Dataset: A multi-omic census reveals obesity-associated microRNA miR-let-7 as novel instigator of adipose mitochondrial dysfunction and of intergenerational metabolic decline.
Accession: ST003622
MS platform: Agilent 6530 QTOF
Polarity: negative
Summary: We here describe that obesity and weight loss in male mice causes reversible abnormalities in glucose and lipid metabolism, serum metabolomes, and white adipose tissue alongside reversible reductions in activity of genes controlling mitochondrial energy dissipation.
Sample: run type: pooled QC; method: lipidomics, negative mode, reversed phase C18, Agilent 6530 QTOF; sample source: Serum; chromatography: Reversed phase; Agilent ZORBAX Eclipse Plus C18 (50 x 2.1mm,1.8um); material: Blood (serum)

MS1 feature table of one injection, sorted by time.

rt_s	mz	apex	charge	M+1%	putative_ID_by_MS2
468	688.601	2.7e3	1	42
468	265.148	1.6e3	-	-
470	529.462	1.5e5	1	37
470	680.619	1.1e5	1	48	C42H82NO5-
470	656.575	2.3e4	1	45
470	620.598	1.3e4	1	51
470	666.604	3.8e3	1	38
470	59.077	1.9e3	-	-
473	683.598	1.2e4	-	-
473	734.592	6.4e3	1	21
473	711.632	1.7e3	-	-
476	706.635	6.8e4	1	47	C44H84NO5-
476	684.594	9.5e3	1	35
476	646.613	8.1e3	1	51
476	709.615	8.0e3	-	-
478	760.605	6.2e3	1	60
484	527.446	1.6e4	1	43
486	726.659	8.0e3	1	56
486	702.616	2.9e3	-	-
486	729.637	2.0e3	-	-
490	666.639	5.1e3	1	49
490	670.591	4.9e3	1	47
490	780.632	3.6e3	1	46
490	752.676	1.6e3	-	-
490	1012.775	1.5e3	1	67
490	704.615	1.5e3	-	-
493	694.634	1.6e4	1	46	C43H84NO5-
493	748.608	2.5e3	1	41
493	634.613	2.2e3	1	52
493	988.776	1.6e3	1	72
499	59.077	1.8e3	-	-
499	248.961	1.7e3	-	-
501	539.000	1.4e3	-	-
501	736.681	1.8e3	1	46
503	696.649	2.6e3	1	51
505	59.077	1.9e3	-	-
506	740.675	1.5e3	1	53
508	201.034	3.6e3	-	-
508	224.026	2.1e3	-	-
508	982.020	5.6e3	-	-
508	805.985	1.6e3	-	-
508	1647.990	1.6e3	-	-
511	708.650	4.3e4	1	51
511	684.606	1.2e4	1	46
511	711.635	6.5e3	1	46
511	648.628	6.0e3	1	45
511	762.621	5.0e3	1	62
511	738.662	2.3e3	1	56
522	724.680	1.8e3	1	48
523	722.666	1.8e3	-	-
523	754.691	1.5e3	1	50
525	374.994	1.7e3	-	-
529	59.076	1.9e3	-	-
535	209.005	1.5e3	-	-
536	738.695	2.6e3	1	57
537	59.077	2.0e3	-	-
544	248.961	1.9e3	-	-
547	248.959	1.9e3	-	-
553	300.010	1.7e3	-	-
556	782.722	1.5e3	1	71
559	155.001	1.5e3	-	-
559	374.994	1.5e3	-	-
561	283.030	1.6e3	1	24
562	59.077	1.9e3	-	-
563	305.214	1.6e3	-	-
564	265.148	1.4e3	-	-
564	101.001	1.8e3	-	-
565	422.132	1.6e3	-	-
565	276.992	1.8e3	-	-
566	382.012	1.5e3	-	-
566	223.140	1.6e3	-	-
574	422.128	1.5e3	-	-
574	276.991	1.6e3	-	-
581	248.961	1.7e3	-	-
581	156.991	4.3e3	-	-
583	465.306	1.5e3	-	-
584	456.996	1.6e3	-	-
584	283.029	1.6e3	-	-
588	283.033	1.5e3	1	32
590	209.005	1.5e3	-	-
590	305.216	1.5e3	-	-
597	276.993	1.7e3	-	-
597	59.077	2.0e3	-	-
598	248.961	2.0e3	-	-
599	358.998	1.5e3	-	-
599	280.979	1.8e3	-	-
599	279.232	1.5e3	-	-
599	223.140	1.5e3	-	-
601	155.001	1.5e3	-	-
601	101.006	1.6e3	-	-
602	285.182	1.5e3	-	-
604	422.131	1.7e3	-	-
611	223.138	1.7e3	-	-
616	276.992	1.9e3	-	-
619	59.077	2.1e3	-	-
619	283.032	1.6e3	-	-
619	293.178	2.1e3	-	-
622	223.140	1.7e3	-	-
622	321.001	1.5e3	-	-
623	224.025	2.9e3	-	-
